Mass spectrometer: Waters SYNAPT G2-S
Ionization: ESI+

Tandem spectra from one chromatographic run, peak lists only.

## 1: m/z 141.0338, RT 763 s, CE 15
MZ | Abundance
:--- | :---
127.019 | 100

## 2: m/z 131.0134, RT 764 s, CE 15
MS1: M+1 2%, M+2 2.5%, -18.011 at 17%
MZ | Abundance
:--- | :---
63.153 | 59
105.000 | 31
107.017 | 100
113.003 | 57
116.461 | 31

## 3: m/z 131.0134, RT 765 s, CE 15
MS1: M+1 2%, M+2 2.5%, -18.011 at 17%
MZ | Abundance
:--- | :---
78.984 | 100
91.018 | 38
105.001 | 35
113.003 | 47

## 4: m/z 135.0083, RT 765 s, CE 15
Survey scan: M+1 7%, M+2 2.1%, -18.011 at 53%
MZ | Abundance
:--- | :---
78.102 | 43
78.982 | 55
84.908 | 34
103.856 | 29
106.980 | 29
108.859 | 100
126.850 | 40
132.993 | 23

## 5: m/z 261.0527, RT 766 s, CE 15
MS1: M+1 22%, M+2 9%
MZ | Abundance
:--- | :---
122.956 | 52
146.955 | 39
148.973 | 34
156.962 | 100
162.985 | 63
174.982 | 34
175.984 | 32
189.001 | 32
254.866 | 38
259.039 | 54

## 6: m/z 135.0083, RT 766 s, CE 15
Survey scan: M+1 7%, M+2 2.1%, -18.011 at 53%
MZ | Abundance
:--- | :---
78.983 | 100
89.003 | 58

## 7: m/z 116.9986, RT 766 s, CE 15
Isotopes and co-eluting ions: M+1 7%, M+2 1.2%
MZ | Abundance
:--- | :---
116.999 | 100

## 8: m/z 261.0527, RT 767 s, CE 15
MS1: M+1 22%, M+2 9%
MZ | Abundance
:--- | :---
78.987 | 43
122.955 | 57
133.031 | 41
138.947 | 72
138.953 | 97
138.966 | 36
140.966 | 100
169.980 | 78
202.017 | 37
202.081 | 50

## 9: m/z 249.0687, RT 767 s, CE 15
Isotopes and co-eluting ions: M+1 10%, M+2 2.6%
MZ | Abundance
:--- | :---
50.900 | 56
97.074 | 100
100.025 | 40
112.097 | 60
113.110 | 79
114.103 | 48
124.954 | 35
194.976 | 44
204.135 | 53
230.008 | 40

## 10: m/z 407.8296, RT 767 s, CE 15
MZ | Abundance
:--- | :---
156.145 | 75
156.149 | 27
202.084 | 27
237.934 | 31
260.983 | 38
278.118 | 30
281.144 | 34
307.159 | 100
314.234 | 42
391.041 | 43

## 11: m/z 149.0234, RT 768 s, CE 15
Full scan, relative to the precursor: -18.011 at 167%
MZ | Abundance
:--- | :---
79.002 | 42
79.986 | 39
119.011 | 30
121.033 | 100

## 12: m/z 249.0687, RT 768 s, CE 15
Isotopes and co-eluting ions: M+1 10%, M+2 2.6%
MZ | Abundance
:--- | :---
78.981 | 43
100.076 | 52
112.093 | 68
123.954 | 48
125.104 | 46
138.947 | 68
140.961 | 100
141.140 | 48
191.198 | 54
202.086 | 43

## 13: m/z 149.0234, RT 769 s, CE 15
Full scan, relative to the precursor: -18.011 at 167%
MZ | Abundance
:--- | :---
62.992 | 28
77.008 | 100
78.008 | 20
112.445 | 14

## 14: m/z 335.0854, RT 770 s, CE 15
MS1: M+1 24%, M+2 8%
MZ | Abundance
:--- | :---
122.954 | 37
138.948 | 100
140.964 | 22
156.959 | 45
159.043 | 21
164.963 | 25
190.978 | 29
194.972 | 20
219.008 | 51
261.053 | 38

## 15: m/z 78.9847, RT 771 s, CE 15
MZ | Abundance
:--- | :---
75.948 | 100

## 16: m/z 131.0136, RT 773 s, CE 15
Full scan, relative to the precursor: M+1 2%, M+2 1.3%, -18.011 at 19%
MZ | Abundance
:--- | :---
59.356 | 100
78.985 | 60
104.999 | 33
119.985 | 44

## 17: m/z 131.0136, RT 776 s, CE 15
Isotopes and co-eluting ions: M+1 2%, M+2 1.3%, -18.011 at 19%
MZ | Abundance
:--- | :---
56.050 | 86
102.543 | 100

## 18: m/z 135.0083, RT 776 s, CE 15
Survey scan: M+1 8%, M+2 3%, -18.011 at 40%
MZ | Abundance
:--- | :---
62.005 | 26
78.986 | 100
120.034 | 29
122.900 | 38
128.159 | 43
135.010 | 40

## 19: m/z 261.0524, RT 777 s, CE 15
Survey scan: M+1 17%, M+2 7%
MZ | Abundance
:--- | :---
101.078 | 100
104.942 | 31
104.946 | 67
122.954 | 48
138.949 | 29
161.008 | 49
178.004 | 26
182.989 | 29
190.976 | 31
228.075 | 45

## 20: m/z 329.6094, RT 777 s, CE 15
MZ | Abundance
:--- | :---
71.074 | 69
91.054 | 90
104.061 | 52
113.103 | 56
120.088 | 52
125.091 | 100
158.974 | 69
212.154 | 58
240.265 | 60
273.002 | 56

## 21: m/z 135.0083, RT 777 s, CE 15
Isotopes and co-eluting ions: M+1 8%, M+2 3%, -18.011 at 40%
MZ | Abundance
:--- | :---
78.985 | 86
92.968 | 59
106.130 | 60
135.006 | 100

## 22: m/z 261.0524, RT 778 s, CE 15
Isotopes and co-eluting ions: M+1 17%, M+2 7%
MZ | Abundance
:--- | :---
113.106 | 23
122.955 | 32
136.972 | 18
138.947 | 100
139.945 | 17
140.945 | 19
140.964 | 32
156.148 | 40
156.960 | 32
162.986 | 26

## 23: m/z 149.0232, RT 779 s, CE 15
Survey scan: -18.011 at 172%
MZ | Abundance
:--- | :---
77.005 | 44
78.985 | 100
93.000 | 37
149.022 | 35

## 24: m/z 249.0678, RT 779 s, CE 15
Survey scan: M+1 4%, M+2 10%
MZ | Abundance
:--- | :---
78.984 | 30
112.095 | 28
113.106 | 100
122.953 | 42
138.949 | 42
147.154 | 28
156.960 | 64
203.256 | 32
219.037 | 55
246.130 | 40

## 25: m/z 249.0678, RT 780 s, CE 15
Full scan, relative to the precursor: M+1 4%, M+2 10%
MZ | Abundance
:--- | :---
71.061 | 62
79.052 | 65
84.080 | 58
104.947 | 56
124.952 | 35
156.959 | 54
179.980 | 48
182.160 | 52
198.179 | 67
240.156 | 100

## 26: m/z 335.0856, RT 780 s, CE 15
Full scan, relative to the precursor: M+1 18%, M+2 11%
MZ | Abundance
:--- | :---
122.954 | 33
138.949 | 100
156.958 | 19
159.044 | 20
162.983 | 19
164.963 | 22
194.971 | 25
200.997 | 19
219.008 | 38
261.049 | 27

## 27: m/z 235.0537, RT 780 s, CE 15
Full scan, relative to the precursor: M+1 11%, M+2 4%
MZ | Abundance
:--- | :---
108.043 | 9
122.955 | 11
138.949 | 100
139.947 | 29
140.946 | 17
149.138 | 10
156.957 | 19
178.929 | 10
203.084 | 13
219.008 | 11

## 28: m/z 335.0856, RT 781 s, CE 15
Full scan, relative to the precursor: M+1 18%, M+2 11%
MZ | Abundance
:--- | :---
122.955 | 68
138.949 | 100
156.959 | 38
159.044 | 38
164.962 | 33
190.979 | 38
194.973 | 37
200.998 | 47
219.007 | 56
261.052 | 77

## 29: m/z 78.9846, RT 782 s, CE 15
MZ | Abundance
:--- | :---
53.056 | 100
73.168 | 40
78.988 | 43

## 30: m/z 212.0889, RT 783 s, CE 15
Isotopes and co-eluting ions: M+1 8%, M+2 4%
MZ | Abundance
:--- | :---
80.990 | 50
85.006 | 49
98.084 | 38
114.105 | 38
116.930 | 62
122.956 | 100
151.105 | 69
152.966 | 42
159.047 | 46
160.144 | 96

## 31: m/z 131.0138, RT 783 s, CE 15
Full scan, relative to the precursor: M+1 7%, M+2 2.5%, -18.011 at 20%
MZ | Abundance
:--- | :---
65.942 | 33
88.039 | 89
96.853 | 43
105.000 | 100
131.011 | 37

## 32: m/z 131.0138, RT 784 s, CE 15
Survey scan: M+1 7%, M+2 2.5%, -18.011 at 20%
MZ | Abundance
:--- | :---
78.985 | 67
116.999 | 100

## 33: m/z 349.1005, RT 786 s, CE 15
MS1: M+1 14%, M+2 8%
MZ | Abundance
:--- | :---
122.953 | 66
123.953 | 32
136.972 | 49
138.947 | 31
140.960 | 34
158.973 | 49
219.005 | 100
261.046 | 73
261.055 | 44
261.201 | 29

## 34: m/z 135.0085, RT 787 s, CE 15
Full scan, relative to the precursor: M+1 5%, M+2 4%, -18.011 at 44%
MZ | Abundance
:--- | :---
54.966 | 33
69.962 | 44
71.970 | 33
78.981 | 59
78.984 | 49
80.036 | 76
80.987 | 100
105.002 | 84
113.029 | 91

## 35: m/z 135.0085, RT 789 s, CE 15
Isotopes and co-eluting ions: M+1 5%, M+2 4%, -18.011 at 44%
MZ | Abundance
:--- | :---
62.992 | 70
119.984 | 38
135.009 | 100

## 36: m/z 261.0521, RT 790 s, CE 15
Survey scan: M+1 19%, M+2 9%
MZ | Abundance
:--- | :---
75.046 | 22
78.984 | 31
106.037 | 32
122.956 | 100
136.972 | 32
138.946 | 32
146.951 | 31
157.160 | 30
190.112 | 23
191.977 | 22

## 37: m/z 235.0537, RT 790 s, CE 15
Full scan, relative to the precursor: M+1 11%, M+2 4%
MZ | Abundance
:--- | :---
78.985 | 11
118.085 | 7
118.908 | 7
120.940 | 15
138.948 | 100
147.158 | 12
156.960 | 10
171.192 | 7
194.974 | 10
219.005 | 11

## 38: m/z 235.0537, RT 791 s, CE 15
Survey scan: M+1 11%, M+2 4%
MZ | Abundance
:--- | :---
104.016 | 24
138.949 | 100
139.946 | 25
139.950 | 20
148.970 | 20
156.957 | 71
192.994 | 30
194.967 | 24
202.084 | 29
217.051 | 23

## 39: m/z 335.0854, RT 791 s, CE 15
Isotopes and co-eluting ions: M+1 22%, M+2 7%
MZ | Abundance
:--- | :---
122.954 | 39
138.949 | 100
156.957 | 30
159.045 | 31
162.984 | 41
190.979 | 37
200.998 | 25
202.976 | 28
219.008 | 56
261.052 | 65

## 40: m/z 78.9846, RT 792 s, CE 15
MZ | Abundance
:--- | :---
71.719 | 100
72.022 | 66

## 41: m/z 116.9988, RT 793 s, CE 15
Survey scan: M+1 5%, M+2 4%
MZ | Abundance
:--- | :---
89.005 | 100

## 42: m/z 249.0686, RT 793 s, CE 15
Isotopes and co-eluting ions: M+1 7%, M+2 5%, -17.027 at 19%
MZ | Abundance
:--- | :---
95.058 | 89
113.103 | 53
140.964 | 80
142.958 | 63
148.958 | 93
176.985 | 64
178.976 | 68
190.196 | 100
195.013 | 75
232.103 | 77

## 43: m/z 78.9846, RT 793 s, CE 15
MZ | Abundance
:--- | :---
53.081 | 100

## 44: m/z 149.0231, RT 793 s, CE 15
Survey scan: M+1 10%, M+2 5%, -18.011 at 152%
MZ | Abundance
:--- | :---
70.065 | 100
77.007 | 81
111.010 | 48

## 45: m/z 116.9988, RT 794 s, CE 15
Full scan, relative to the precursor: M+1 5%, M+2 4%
MZ | Abundance
:--- | :---
93.743 | 100
116.997 | 43

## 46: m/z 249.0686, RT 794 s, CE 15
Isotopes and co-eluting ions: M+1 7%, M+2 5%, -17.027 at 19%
MZ | Abundance
:--- | :---
113.109 | 100
124.968 | 17
138.947 | 65
140.964 | 60
160.995 | 17
179.981 | 17
182.160 | 31
186.080 | 24
205.105 | 15
249.069 | 85

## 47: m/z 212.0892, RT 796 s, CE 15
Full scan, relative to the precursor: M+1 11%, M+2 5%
MZ | Abundance
:--- | :---
70.936 | 27
78.983 | 36
110.083 | 32
131.171 | 49
135.089 | 32
140.964 | 100
158.063 | 28
176.073 | 46
194.134 | 32
204.033 | 33

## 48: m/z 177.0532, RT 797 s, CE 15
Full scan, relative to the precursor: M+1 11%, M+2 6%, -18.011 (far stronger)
MZ | Abundance
:--- | :---
78.985 | 71
101.004 | 45
103.020 | 97
111.024 | 56
116.998 | 51
129.034 | 49
131.014 | 32
135.009 | 69
141.035 | 48
159.045 | 100

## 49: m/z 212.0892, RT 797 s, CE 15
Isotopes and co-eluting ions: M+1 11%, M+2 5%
MZ | Abundance
:--- | :---
111.089 | 59
128.120 | 100
129.032 | 72
138.095 | 72
142.958 | 79
157.037 | 62
159.043 | 56
161.124 | 77
194.122 | 72
196.092 | 54

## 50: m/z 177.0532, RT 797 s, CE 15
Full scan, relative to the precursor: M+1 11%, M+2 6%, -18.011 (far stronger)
MZ | Abundance
:--- | :---
62.990 | 23
63.991 | 19
78.985 | 100
101.004 | 19
103.021 | 43
113.003 | 23
116.999 | 33
135.012 | 29
159.044 | 54
160.049 | 17

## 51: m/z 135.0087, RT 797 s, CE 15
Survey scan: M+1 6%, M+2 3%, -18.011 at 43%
MZ | Abundance
:--- | :---
53.466 | 100
56.733 | 65
61.192 | 98
73.705 | 90
76.473 | 71
80.447 | 59
94.291 | 59
108.542 | 67
117.905 | 57
132.485 | 57

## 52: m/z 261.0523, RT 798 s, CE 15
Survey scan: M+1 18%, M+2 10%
MZ | Abundance
:--- | :---
81.071 | 42
81.959 | 50
115.112 | 46
138.947 | 100
138.951 | 99
162.985 | 39
178.982 | 56
190.003 | 50
200.997 | 84
209.074 | 61

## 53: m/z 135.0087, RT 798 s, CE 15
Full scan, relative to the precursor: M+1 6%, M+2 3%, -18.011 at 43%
MZ | Abundance
:--- | :---
62.986 | 36
65.033 | 40
71.714 | 100
78.984 | 38

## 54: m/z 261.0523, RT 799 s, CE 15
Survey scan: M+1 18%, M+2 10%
MZ | Abundance
:--- | :---
104.943 | 100
122.960 | 33
138.948 | 48
140.945 | 27
146.957 | 31
148.970 | 81
156.961 | 32
161.963 | 36
200.997 | 32
202.130 | 28

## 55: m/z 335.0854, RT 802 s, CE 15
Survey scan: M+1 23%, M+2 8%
MZ | Abundance
:--- | :---
78.986 | 24
122.955 | 39
138.949 | 100
139.948 | 23
156.957 | 25
162.983 | 31
164.963 | 28
189.000 | 23
219.005 | 29
261.052 | 45

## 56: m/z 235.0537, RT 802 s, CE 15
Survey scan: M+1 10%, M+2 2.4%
MZ | Abundance
:--- | :---
103.019 | 8
137.091 | 10
138.949 | 100
148.969 | 8
156.959 | 40
158.952 | 7
164.961 | 6
182.142 | 9
190.979 | 9
201.102 | 6

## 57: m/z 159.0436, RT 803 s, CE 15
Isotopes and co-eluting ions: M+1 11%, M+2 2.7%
MZ | Abundance
:--- | :---
62.990 | 31
81.075 | 86
86.988 | 79
101.006 | 37
111.024 | 34
114.006 | 84
115.020 | 48
116.997 | 100
132.017 | 52
147.045 | 64

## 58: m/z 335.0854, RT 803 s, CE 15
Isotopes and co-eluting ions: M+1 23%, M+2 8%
MZ | Abundance
:--- | :---
122.954 | 31
138.949 | 100
156.959 | 27
159.045 | 17
162.984 | 23
164.964 | 32
190.977 | 23
201.000 | 41
219.008 | 42
261.053 | 31

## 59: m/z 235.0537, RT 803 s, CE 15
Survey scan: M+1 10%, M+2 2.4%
MZ | Abundance
:--- | :---
85.083 | 13
109.075 | 17
122.954 | 18
138.950 | 100
139.949 | 28
140.944 | 13
156.960 | 70
166.940 | 29
172.969 | 12
190.977 | 14

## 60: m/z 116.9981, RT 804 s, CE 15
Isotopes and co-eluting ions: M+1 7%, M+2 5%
MZ | Abundance
:--- | :---
69.967 | 79
78.571 | 79
78.984 | 100

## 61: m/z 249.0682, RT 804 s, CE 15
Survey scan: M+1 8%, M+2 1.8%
MZ | Abundance
:--- | :---
80.979 | 19
106.990 | 18
111.090 | 39
112.095 | 24
122.954 | 41
144.977 | 27
158.973 | 17
162.981 | 25
187.163 | 100
249.069 | 46

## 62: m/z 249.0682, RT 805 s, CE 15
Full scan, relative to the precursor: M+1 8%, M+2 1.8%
MZ | Abundance
:--- | :---
78.986 | 88
97.072 | 62
122.952 | 88
134.937 | 47
140.962 | 100
178.203 | 94
221.989 | 44

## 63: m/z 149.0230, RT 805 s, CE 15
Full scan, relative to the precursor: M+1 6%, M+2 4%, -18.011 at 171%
MZ | Abundance
:--- | :---
77.005 | 61
102.981 | 100

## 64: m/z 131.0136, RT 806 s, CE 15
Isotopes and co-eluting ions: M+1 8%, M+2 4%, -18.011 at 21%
MZ | Abundance
:--- | :---
64.211 | 28
78.983 | 56
91.357 | 100
100.334 | 32
111.196 | 36

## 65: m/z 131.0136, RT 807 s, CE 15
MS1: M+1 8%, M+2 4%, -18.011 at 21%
MZ | Abundance
:--- | :---
52.238 | 79
104.015 | 57
105.002 | 100
107.014 | 81

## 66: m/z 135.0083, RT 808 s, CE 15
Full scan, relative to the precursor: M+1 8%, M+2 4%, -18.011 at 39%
MZ | Abundance
:--- | :---
60.993 | 40
62.990 | 33
63.907 | 58
78.984 | 100
87.920 | 64

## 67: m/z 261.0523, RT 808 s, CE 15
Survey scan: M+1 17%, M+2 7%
MZ | Abundance
:--- | :---
70.067 | 100
78.985 | 56
102.984 | 46
113.106 | 47
122.958 | 65
162.950 | 56
186.005 | 53
188.999 | 42
204.048 | 60
230.998 | 82

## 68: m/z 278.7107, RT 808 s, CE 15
MZ | Abundance
:--- | :---
93.015 | 65
122.953 | 100
135.080 | 62
138.950 | 61
143.117 | 83
156.957 | 60
157.960 | 73
192.990 | 62
194.970 | 64
238.102 | 71

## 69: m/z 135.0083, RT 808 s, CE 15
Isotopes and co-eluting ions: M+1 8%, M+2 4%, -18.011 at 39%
MZ | Abundance
:--- | :---
78.987 | 80
100.227 | 40
104.998 | 80
128.740 | 100

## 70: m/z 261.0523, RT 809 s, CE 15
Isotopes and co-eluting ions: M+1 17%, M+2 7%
MZ | Abundance
:--- | :---
108.994 | 38
122.954 | 100
140.969 | 37
143.075 | 45
162.985 | 91
176.998 | 37
181.146 | 58
219.005 | 37
233.236 | 48
245.083 | 49

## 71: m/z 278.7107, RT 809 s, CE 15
MZ | Abundance
:--- | :---
100.937 | 61
113.104 | 80
138.950 | 100
144.031 | 48
158.059 | 54
158.975 | 46
190.979 | 54
202.088 | 59
219.009 | 96
237.019 | 56

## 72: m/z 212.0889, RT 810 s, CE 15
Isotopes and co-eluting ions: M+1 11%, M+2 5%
MZ | Abundance
:--- | :---
62.088 | 55
103.970 | 50
113.106 | 81
117.001 | 57
122.956 | 79
140.963 | 50
162.982 | 52
171.939 | 100
176.049 | 57
209.855 | 64

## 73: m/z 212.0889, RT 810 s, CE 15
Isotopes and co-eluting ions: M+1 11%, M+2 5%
MZ | Abundance
:--- | :---
78.985 | 70
80.059 | 32
92.069 | 35
99.088 | 100
105.000 | 33
138.949 | 42
140.964 | 36
161.924 | 33
194.132 | 45
199.875 | 94

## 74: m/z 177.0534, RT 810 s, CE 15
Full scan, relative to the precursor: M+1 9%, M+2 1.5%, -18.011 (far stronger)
MZ | Abundance
:--- | :---
80.980 | 27
103.018 | 26
105.001 | 43
111.023 | 24
113.006 | 29
116.999 | 100
119.013 | 35
135.008 | 44
159.041 | 39
159.046 | 60

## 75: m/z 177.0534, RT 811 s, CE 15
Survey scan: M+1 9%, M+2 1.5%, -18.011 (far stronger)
MZ | Abundance
:--- | :---
62.990 | 18
78.984 | 100
104.999 | 31
111.022 | 23
113.004 | 23
115.022 | 21
116.996 | 35
133.011 | 16
135.009 | 22
159.045 | 56

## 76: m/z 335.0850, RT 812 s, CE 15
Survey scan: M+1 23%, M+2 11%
MZ | Abundance
:--- | :---
122.953 | 41
138.949 | 100
140.965 | 39
156.959 | 69
162.984 | 43
176.962 | 36
190.978 | 34
200.995 | 39
219.007 | 51
261.050 | 64

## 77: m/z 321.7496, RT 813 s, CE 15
MZ | Abundance
:--- | :---
78.985 | 76
97.075 | 100
106.064 | 30
113.105 | 52
139.121 | 35
202.083 | 70
216.213 | 50
241.102 | 38
307.156 | 64
308.153 | 86

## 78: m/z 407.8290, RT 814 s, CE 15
MZ | Abundance
:--- | :---
113.105 | 93
199.185 | 74
238.103 | 90
260.986 | 90
263.048 | 76
277.127 | 56
295.169 | 52
350.200 | 94
391.042 | 58
407.831 | 100

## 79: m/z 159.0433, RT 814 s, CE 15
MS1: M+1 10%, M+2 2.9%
MZ | Abundance
:--- | :---
62.989 | 30
62.992 | 68
78.987 | 100
85.009 | 25
98.988 | 56
101.963 | 36
113.000 | 30
131.015 | 37
131.044 | 26
133.012 | 30

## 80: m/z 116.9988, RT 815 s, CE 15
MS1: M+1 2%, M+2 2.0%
MZ | Abundance
:--- | :---
66.889 | 100
92.073 | 85
102.005 | 53
107.103 | 48

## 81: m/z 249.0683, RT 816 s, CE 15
MZ | Abundance
:--- | :---
113.106 | 63
116.997 | 51
118.995 | 51
156.957 | 76
185.005 | 100
190.199 | 51
201.257 | 45
216.786 | 51
232.853 | 66
249.069 | 80

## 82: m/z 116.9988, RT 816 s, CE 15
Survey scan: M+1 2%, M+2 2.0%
MZ | Abundance
:--- | :---
116.998 | 100

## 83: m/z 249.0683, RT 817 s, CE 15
MZ | Abundance
:--- | :---
98.085 | 31
99.091 | 49
100.077 | 30
130.086 | 27
138.948 | 100
140.966 | 36
152.965 | 49
180.954 | 74
187.141 | 71
249.067 | 34

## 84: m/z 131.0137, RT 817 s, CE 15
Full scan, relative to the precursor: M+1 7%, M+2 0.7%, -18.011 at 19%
MZ | Abundance
:--- | :---
70.058 | 38
71.047 | 76
78.983 | 39
85.005 | 71
95.082 | 90
102.957 | 69
104.057 | 74
131.015 | 100

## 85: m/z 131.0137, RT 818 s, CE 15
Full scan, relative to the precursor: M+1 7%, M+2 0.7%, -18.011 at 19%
MZ | Abundance
:--- | :---
78.987 | 84
102.992 | 76
113.006 | 100
118.044 | 67

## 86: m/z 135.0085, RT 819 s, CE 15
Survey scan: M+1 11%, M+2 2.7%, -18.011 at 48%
MZ | Abundance
:--- | :---
55.996 | 29
57.007 | 19
78.985 | 100
86.055 | 23
107.016 | 23
119.961 | 22
122.048 | 43

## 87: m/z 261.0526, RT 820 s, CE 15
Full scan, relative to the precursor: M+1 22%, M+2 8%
MZ | Abundance
:--- | :---
77.038 | 39
132.991 | 51
138.949 | 65
140.069 | 30
140.966 | 70
162.986 | 41
170.975 | 39
177.001 | 100
184.947 | 29
243.224 | 35

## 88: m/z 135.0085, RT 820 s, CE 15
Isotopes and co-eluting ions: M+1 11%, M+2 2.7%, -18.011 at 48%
MZ | Abundance
:--- | :---
104.997 | 100
105.000 | 23
107.014 | 48
123.993 | 48

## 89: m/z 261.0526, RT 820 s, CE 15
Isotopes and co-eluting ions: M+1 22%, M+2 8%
MZ | Abundance
:--- | :---
94.011 | 48
104.944 | 72
122.954 | 100
136.970 | 32
138.950 | 80
156.959 | 59
163.980 | 26
163.986 | 29
182.157 | 24
204.958 | 30

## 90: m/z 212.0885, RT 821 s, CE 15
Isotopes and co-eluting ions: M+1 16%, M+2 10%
MZ | Abundance
:--- | :---
62.971 | 53
78.985 | 52
104.947 | 86
105.999 | 31
111.024 | 34
130.129 | 33
138.952 | 59
140.964 | 100
169.116 | 47
176.070 | 41

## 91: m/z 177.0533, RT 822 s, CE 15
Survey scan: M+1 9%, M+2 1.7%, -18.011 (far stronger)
MZ | Abundance
:--- | :---
62.990 | 28
78.984 | 68
97.011 | 32
103.019 | 27
104.999 | 53
105.015 | 28
113.005 | 33
135.008 | 25
141.034 | 40
159.044 | 100

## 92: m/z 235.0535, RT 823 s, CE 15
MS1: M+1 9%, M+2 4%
MZ | Abundance
:--- | :---
112.097 | 9
138.948 | 100
146.061 | 8
156.958 | 22
158.059 | 6
166.943 | 7
174.967 | 8
182.986 | 6
194.974 | 20
219.005 | 7

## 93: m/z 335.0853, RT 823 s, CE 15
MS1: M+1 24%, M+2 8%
MZ | Abundance
:--- | :---
122.954 | 42
138.949 | 100
156.958 | 34
159.044 | 33
162.983 | 29
164.963 | 28
190.978 | 45
200.998 | 30
219.008 | 83
261.054 | 84

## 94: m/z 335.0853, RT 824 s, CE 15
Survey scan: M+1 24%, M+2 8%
MZ | Abundance
:--- | :---
122.954 | 26
138.949 | 100
156.960 | 39
159.043 | 43
162.983 | 37
190.976 | 22
200.996 | 15
219.008 | 59
261.053 | 54
321.135 | 20

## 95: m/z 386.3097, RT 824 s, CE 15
MZ | Abundance
:--- | :---
96.078 | 71
131.133 | 95
138.946 | 72
143.059 | 90
173.171 | 100
226.936 | 90
299.229 | 74
324.185 | 88
377.297 | 74
386.309 | 78

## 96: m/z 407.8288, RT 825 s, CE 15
MZ | Abundance
:--- | :---
113.107 | 100
140.966 | 68
203.784 | 79
238.102 | 61
244.183 | 69
260.984 | 90
289.152 | 59
307.153 | 62
383.437 | 81
394.669 | 53

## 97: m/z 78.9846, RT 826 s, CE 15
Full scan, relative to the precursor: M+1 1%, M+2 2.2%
MZ | Abundance
:--- | :---
52.059 | 28
52.408 | 34
58.523 | 17
61.976 | 31
63.766 | 47
66.169 | 51
75.772 | 100

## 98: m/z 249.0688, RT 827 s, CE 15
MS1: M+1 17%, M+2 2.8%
MZ | Abundance
:--- | :---
70.065 | 100
79.920 | 57
87.092 | 71
107.058 | 69
125.092 | 56
138.951 | 57
140.944 | 63
199.188 | 69
239.199 | 43

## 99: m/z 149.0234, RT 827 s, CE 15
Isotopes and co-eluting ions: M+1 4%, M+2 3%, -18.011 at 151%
MZ | Abundance
:--- | :---
62.990 | 56
77.003 | 65
92.998 | 47
97.009 | 83
117.051 | 100
147.154 | 62
149.021 | 80

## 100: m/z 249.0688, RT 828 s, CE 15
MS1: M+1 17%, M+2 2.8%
MZ | Abundance
:--- | :---
96.083 | 59
122.952 | 41
127.119 | 33
141.095 | 100
162.984 | 43
215.176 | 61
